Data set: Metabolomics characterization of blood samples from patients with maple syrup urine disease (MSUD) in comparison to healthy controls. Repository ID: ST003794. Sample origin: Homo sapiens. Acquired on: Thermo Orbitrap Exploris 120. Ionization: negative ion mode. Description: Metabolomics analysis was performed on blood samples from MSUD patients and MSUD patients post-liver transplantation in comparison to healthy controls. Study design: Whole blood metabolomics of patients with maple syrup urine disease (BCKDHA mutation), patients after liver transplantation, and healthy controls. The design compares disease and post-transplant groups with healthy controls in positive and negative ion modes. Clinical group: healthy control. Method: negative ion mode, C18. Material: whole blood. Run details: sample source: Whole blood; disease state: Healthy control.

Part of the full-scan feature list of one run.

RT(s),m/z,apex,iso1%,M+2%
122,337.1330,4.6e4,-,-
122,237.1496,1.4e5,-,-
122,426.8766,1.3e5,-,-
122,432.8680,1.1e5,-,-
122,476.1926,8.9e4,-,-
122,303.9612,8.6e4,-,-
122,318.9048,7.2e4,-,-
122,520.1994,6.5e4,-,-
122,423.1526,5.0e4,-,-
122,89.0244,5.3e5,-,-
122,283.1374,1.7e5,-,-
122,231.8957,6.5e4,-,-
123,127.0013,3.7e5,-,-
123,371.1532,2.9e5,-,-
123,353.2309,1.9e5,-,-
123,159.9425,9.3e4,-,-
123,453.1390,7.5e4,-,-
123,592.3256,6.5e4,-,-
123,67.8072,5.0e4,-,-
123,485.1990,4.8e4,-,-
123,253.2173,4.6e4,-,-
123,359.2419,5.6e5,17,-
123,413.1970,3.6e5,28,-
123,358.2454,2.5e5,15,38
123,315.2541,2.4e5,-,-
123,229.1809,9.6e4,-,-
123,514.2587,7.9e4,-,-
123,388.1666,7.5e4,-,-
123,325.2385,7.2e4,-,-
123,216.9219,6.0e4,-,-
123,270.2075,5.7e4,-,-
123,303.2331,4.5e4,-,-
123,314.2383,2.3e5,26,98
123,583.2563,1.6e5,-,-
123,619.3279,9.3e4,-,-
123,398.2575,5.4e4,-,-
123,338.2386,5.2e4,-,-
123,210.9314,4.7e4,-,-
123,618.3415,4.5e4,-,-
124,313.0786,5.8e5,-,-
124,225.1496,1.8e5,-,-
124,339.2348,1.6e5,-,-
124,297.0473,1.0e5,-,-
124,91.0221,8.5e4,-,-
124,150.0263,7.4e4,-,-
124,164.0420,5.3e4,-,-
124,269.1035,5.0e4,-,-
124,293.1395,2.5e5,23,-
124,314.0776,1.4e5,-,-
124,267.1966,8.2e4,-,-
124,451.1708,7.1e4,-,-
124,516.2734,6.3e4,-,-
124,343.2280,5.4e4,-,-
124,217.0504,5.2e4,-,-
124,499.2145,5.1e4,-,-
124,212.9792,4.4e4,-,-
124,193.9398,4.4e4,-,-
124,241.1809,1.9e5,-,-
124,317.2123,1.1e5,-,-
124,218.8772,9.6e4,-,-
125,219.8753,3.0e5,-,-
125,171.8853,2.8e5,-,-
125,197.1547,2.6e5,-,-
125,401.3022,2.4e5,25,-
125,463.1660,2.2e5,20,28
125,450.1772,7.8e4,-,-
125,365.0731,1.5e5,-,-
125,327.1637,1.2e5,-,-
125,487.1576,1.1e5,-,-
125,343.9949,1.1e5,-,-
125,327.2542,9.1e4,-,-
125,365.1404,8.3e4,-,-
125,449.1505,8.1e4,-,-
125,194.8534,7.8e4,-,-
125,142.9752,6.5e4,-,-
125,455.1526,6.5e4,-,-
125,397.0783,3.5e5,19,-
125,677.1621,1.7e5,34,-
125,239.1653,1.3e5,-,-
125,645.1571,1.1e5,-,-
125,189.8614,1.1e5,-,-
125,451.0865,8.5e4,-,-
125,380.1595,7.6e4,-,-
125,583.1863,6.3e4,-,-
125,576.2014,6.1e4,-,-
125,655.1171,5.5e4,-,-
125,375.2368,5.4e4,-,-
125,431.3167,5.2e4,-,-
125,190.0748,4.9e4,-,-
125,309.1531,2.0e5,28,-
125,382.1306,1.8e5,-,-
125,295.1586,1.5e5,-,-
125,350.1255,1.1e5,-,-
125,173.8824,9.6e4,-,-
125,220.8730,8.3e4,-,-
125,747.5659,8.2e4,-,-
125,339.2540,7.7e4,-,-
126,218.8759,1.6e5,-,-
126,608.2063,1.2e5,31,-
126,134.0347,1.2e5,-,-
126,429.3011,8.3e4,-,-
126,307.1586,7.2e4,-,-
126,449.2547,6.3e4,-,-
126,113.9263,6.2e4,-,-
126,384.9664,4.7e4,-,-
126,100.9361,4.5e4,-,-
126,216.8804,4.1e5,-,-
126,319.2280,3.7e5,27,-
126,218.0311,3.2e5,-,-
126,185.1547,1.7e5,-,-
126,473.1150,7.5e4,-,-
126,216.0385,5.0e4,-,-
126,411.9357,4.5e4,-,-
126,161.9136,6.7e5,-,-
126,192.8563,4.9e5,-,-
126,219.0274,2.6e5,-,-
126,233.1547,2.1e5,-,-
126,285.2436,1.5e5,-,-
126,341.2505,1.3e5,-,-
126,163.8403,1.2e5,-,-
126,611.0371,1.1e5,-,-
126,237.9747,6.8e4,-,-
126,129.9758,5.1e4,-,-
126,788.5234,4.4e4,-,-
127,243.1966,3.8e5,13,-
127,151.0227,1.2e5,-,-
127,479.2838,8.0e4,-,-
127,107.0217,5.8e4,-,-
127,78.9189,7.3e5,-,-
127,277.1844,2.7e5,-,-
127,763.5884,6.3e4,-,-
127,412.9334,4.5e4,-,-
127,80.9168,7.2e5,-,-
127,365.2696,1.1e5,-,-
127,302.9633,7.1e4,-,-
127,318.9744,5.0e4,-,-
127,190.8593,6.7e5,-,-
127,223.1704,3.9e5,17,-
127,165.8374,1.2e5,-,-
127,218.8773,1.2e5,-,-
127,183.0123,1.0e5,-,-
127,339.1848,8.4e4,-,-
127,311.9815,4.9e4,-,-
128,250.1449,2.1e5,-,-
128,77.7924,8.3e4,-,-
128,474.1129,7.2e4,-,-
128,478.2940,5.7e4,-,-
128,481.3536,5.5e4,-,-
128,278.1877,4.8e4,-,-
128,191.8585,4.7e4,-,-
128,145.0293,4.5e4,-,-
128,253.2174,4.3e4,-,-
128,411.0940,6.8e5,-,-
128,488.1282,1.6e5,-,-
128,183.0124,1.1e5,-,-
128,409.1457,1.1e5,-,-
128,645.3270,1.0e5,-,-
128,374.1642,9.5e4,-,-
128,308.2234,9.3e4,-,-
128,722.5130,5.6e4,-,-
128,761.5814,3.6e5,44,-
128,379.1561,2.7e5,-,-
128,323.1687,2.6e5,-,-
128,501.1734,2.5e5,-,-
128,622.2221,2.3e5,34,-
128,221.1547,2.3e5,-,-
128,691.1777,2.0e5,45,-
128,283.2280,1.7e5,31,-
128,465.1021,9.4e4,-,-
128,613.0324,7.7e4,-,-
128,623.3448,7.7e4,-,-
128,416.1974,6.7e4,-,-
128,816.5758,6.2e4,-,-
128,395.1300,5.9e4,-,-
128,667.3821,5.7e4,-,-
128,858.5219,5.4e4,-,-
128,570.1320,5.3e4,-,-
128,432.1932,5.1e4,-,-
128,409.0996,4.9e4,-,-
128,68.9957,4.7e4,-,-
128,80.9168,7.5e5,-,-
128,396.1463,5.3e5,-,-
128,393.1718,5.1e5,23,-
128,279.1636,4.7e5,17,-
128,681.3978,1.7e5,-,-
128,569.1339,8.4e4,-,-
128,475.1748,7.5e4,-,-
128,475.1994,6.6e4,-,-
128,553.2665,6.5e4,-,-
128,343.1752,5.4e4,-,-
128,440.1747,4.8e4,-,-
129,314.1679,2.4e5,-,-
129,412.0969,1.4e5,-,-
129,144.8664,1.3e5,-,-
129,240.9248,1.2e5,-,-
129,417.1931,9.0e4,-,-
129,699.4970,8.6e4,-,-
129,369.1273,7.1e4,-,-
129,643.4434,6.9e4,-,-
129,802.4466,4.7e4,-,-
129,270.9354,4.5e4,-,-
129,640.0273,4.5e4,-,-
129,165.0409,3.8e5,-,-
129,341.2697,1.1e5,-,-
129,748.5289,9.9e4,-,-
129,226.9092,7.8e4,-,-
129,275.1687,7.5e4,-,-
129,324.1721,6.7e4,-,-
129,489.3230,5.2e4,-,-
129,204.0176,5.0e4,-,-
129,842.5914,5.0e4,-,-
129,421.2267,2.4e5,23,-
129,211.1704,2.0e5,-,-
129,103.0245,1.7e5,-,-
129,679.0630,9.6e4,-,-
129,412.1203,6.7e4,-,-
129,238.9482,5.9e4,-,-
129,491.1491,5.4e4,-,-
129,373.0452,5.2e4,-,-
129,240.9684,4.4e4,-,-
129,668.4565,1.7e5,-,-
129,487.1307,1.3e5,-,-
129,600.3307,1.2e5,-,-
129,431.1931,1.1e5,-,-
129,397.1497,1.0e5,-,-
129,432.2175,8.7e4,-,-
129,173.0455,7.1e4,-,-
129,764.5156,6.0e4,-,-
129,214.9038,5.7e4,-,-
129,461.1594,5.4e4,-,-
129,381.2622,5.4e4,-,-
130,619.2891,4.4e5,33,-
130,235.1704,2.0e5,-,-
130,387.2732,2.0e5,18,-
130,217.0347,1.6e5,-,-
130,342.2695,1.4e5,-,-
130,205.0140,6.5e4,-,-
130,347.2591,5.0e4,-,-
130,700.5001,4.6e4,-,-
130,343.2661,6.1e5,20,-
130,386.2767,1.2e5,-,-
130,237.9503,1.0e5,-,-
130,857.5182,1.0e5,-,-
130,568.9819,9.5e4,-,-
130,831.5948,6.4e4,-,-
130,332.1740,6.0e4,-,-
130,204.0855,5.2e4,-,-
130,171.0299,4.4e4,-,-
130,291.2002,1.5e5,-,-
130,249.1860,1.4e5,-,-
130,629.0032,8.8e4,-,-
130,498.2628,7.3e4,-,-
131,399.1843,8.9e4,-,-
131,376.2259,7.8e4,-,-
131,617.0626,7.0e4,-,-
131,437.3273,6.7e4,-,-
131,813.5481,5.1e4,-,-
131,223.0200,4.5e4,-,-
131,190.0748,4.4e4,-,-
131,131.9443,6.4e5,-,-
131,353.2004,4.6e5,23,21
131,670.0378,4.3e5,22,-
131,656.0218,1.7e5,-,-
131,429.2049,8.1e4,-,-
131,241.9227,8.0e4,-,-
131,637.3603,7.0e4,-,-
131,465.2857,5.5e4,-,-
131,425.1097,3.9e5,20,-
131,636.2378,1.4e5,36,-
131,183.0125,1.4e5,-,-
131,695.4134,1.2e5,49,-
131,408.1908,1.0e5,-,-
131,463.3429,9.5e4,-,-
131,321.2437,8.3e4,-,-
131,446.2330,8.1e4,-,-
131,679.0244,6.1e4,-,-
131,783.5011,5.9e4,-,-
131,865.5792,5.9e4,-,-
131,489.1906,5.4e4,-,-
131,663.0297,5.4e4,-,-
131,383.1431,5.3e4,-,-
131,583.1494,4.7e4,-,-
131,595.2891,2.2e5,41,-
131,576.3309,1.5e5,-,-
131,502.1439,1.3e5,41,-
131,501.1465,1.2e5,-,-
131,544.2682,1.1e5,-,-
131,705.1933,1.1e5,-,-
131,81.2964,9.8e4,-,-
131,657.4591,8.6e4,-,-
131,651.3760,7.2e4,-,-
131,659.3422,7.0e4,-,-
131,191.0711,6.3e4,-,-
131,819.5949,5.6e4,-,-
131,778.5641,5.5e4,-,-
131,788.5235,5.2e4,-,-
132,515.1890,1.7e5,-,-
132,423.1614,1.3e5,-,-
132,431.2087,1.2e5,-,-
132,709.4290,1.2e5,42,-
132,669.4595,9.6e4,-,-
132,673.3579,8.4e4,-,-
132,211.9292,8.3e4,-,-
132,483.3693,8.0e4,-,-
132,474.2628,7.9e4,-,-
132,826.5968,5.6e4,-,-
132,479.1177,4.6e4,-,-
132,609.2190,4.4e4,-,-
132,410.1619,4.8e5,-,-
132,407.1874,4.0e5,-,-
132,397.2266,3.2e5,19,-
132,804.3996,1.5e5,39,-
132,540.2629,6.2e4,-,-
132,249.1496,5.8e4,-,-
132,451.3431,5.6e4,-,-
132,119.0329,2.0e5,-,-
132,669.2965,1.2e5,35,-
132,673.0119,8.5e4,-,-
132,355.2854,6.9e4,-,-
132,567.2818,6.0e4,-,-
132,389.1794,6.0e4,-,-
132,329.2699,5.9e4,-,-
132,142.9752,5.3e4,-,-
132,164.0420,5.2e4,-,-
132,173.1183,4.7e4,-,-
132,430.3175,4.7e4,-,-
132,580.3394,2.2e5,-,-
132,323.1899,1.6e5,-,-
132,311.2593,1.1e5,-,-
132,507.2730,8.1e4,-,-
132,299.2505,5.7e4,-,-
132,612.3301,5.0e4,-,-
132,457.2362,5.0e4,-,-
133,131.9443,6.3e5,-,-
133,626.3466,2.8e5,40,-
133,441.2529,1.7e5,-,-
133,367.2855,1.1e5,-,-
133,205.1598,7.8e4,-,-
133,388.1800,7.2e4,-,-
133,129.0557,5.9e4,-,-
133,337.1844,2.0e5,-,-
133,673.4814,7.7e4,-,-
133,429.3335,7.7e4,-,-
133,668.1707,7.6e4,-,-
133,426.1360,6.2e4,-,-
133,447.3121,5.6e4,-,-
133,404.1047,4.6e4,-,-
133,430.2124,4.6e4,-,-
133,646.1886,6.7e5,40,-
133,524.2784,4.7e5,34,-
133,672.1883,2.6e5,37,-
133,438.2700,2.5e5,19,-
133,74.9096,1.5e5,-,-
133,411.1654,1.1e5,-,-
133,650.1389,1.1e5,41,-
133,812.5449,8.7e4,-,-
133,621.3049,7.4e4,-,-
133,363.2572,7.3e4,-,-
133,404.1983,6.6e4,-,-
133,791.1233,5.3e4,-,-
133,790.1242,5.1e4,-,-
133,466.3620,4.6e4,-,-
133,75.0211,4.6e4,-,-
134,632.1729,3.4e5,42,-
134,275.2017,2.6e5,22,-
134,696.1655,1.6e5,-,-
134,433.3284,9.8e4,-,-
134,80.0016,8.0e4,-,-
134,117.0206,4.5e4,-,-
134,92.0128,4.5e4,-,-
134,526.3150,5.1e5,28,-
134,201.9575,1.3e5,-,-
134,512.2996,1.1e5,-,-
134,430.3539,9.0e4,-,-
134,677.1579,8.2e4,63,-
134,428.3382,6.4e4,-,-
134,433.2361,5.8e4,-,-
134,403.2682,5.6e4,-,-
134,129.9758,5.0e4,-,-
134,644.1933,4.9e4,-,-
134,413.3274,4.4e4,-,-
134,809.5169,3.5e5,-,-
134,403.1948,2.6e5,-,-
134,660.1680,1.8e5,47,-
134,371.3166,9.2e4,-,-
134,112.0516,6.6e4,-,-
134,648.1947,6.0e4,-,-
134,269.2486,5.4e4,-,-
134,417.3223,4.7e4,-,-
134,118.0365,1.1e5,-,-
134,405.2679,1.0e5,-,-
134,836.4253,5.5e4,-,-
134,752.5589,5.2e4,-,-
134,424.2472,5.2e4,-,-
134,68.9957,4.9e4,-,-
134,625.5158,4.6e4,-,-
134,658.4623,4.3e4,-,-
135,588.3310,3.5e5,33,-
135,421.2031,2.1e5,34,-
135,407.2418,1.6e5,-,-
